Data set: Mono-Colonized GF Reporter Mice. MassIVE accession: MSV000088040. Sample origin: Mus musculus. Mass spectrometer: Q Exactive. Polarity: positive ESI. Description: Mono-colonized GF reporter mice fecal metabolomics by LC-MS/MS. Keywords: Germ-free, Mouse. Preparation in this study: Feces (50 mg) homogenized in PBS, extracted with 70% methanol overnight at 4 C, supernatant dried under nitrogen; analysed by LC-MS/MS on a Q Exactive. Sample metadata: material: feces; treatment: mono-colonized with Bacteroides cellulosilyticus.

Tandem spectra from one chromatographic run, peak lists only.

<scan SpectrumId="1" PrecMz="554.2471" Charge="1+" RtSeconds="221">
<mz_array>88.960 100.981 104.107 115.863 136.113 142.841 148.004 163.978 177.055 201.964 219.772 222.193 260.805 319.070 324.066 429.240 500.216 536.241 554.246</mz_array>
<intensity_array>7 7 13 9 9 7 20 22 19 8 8 8 10 8 8 10 12 14 100</intensity_array>
</scan>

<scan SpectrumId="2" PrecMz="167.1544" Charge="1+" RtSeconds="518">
<mz_array>84.960 102.970 120.981 143.997 167.154</mz_array>
<intensity_array>100 21 9 6 16</intensity_array>
</scan>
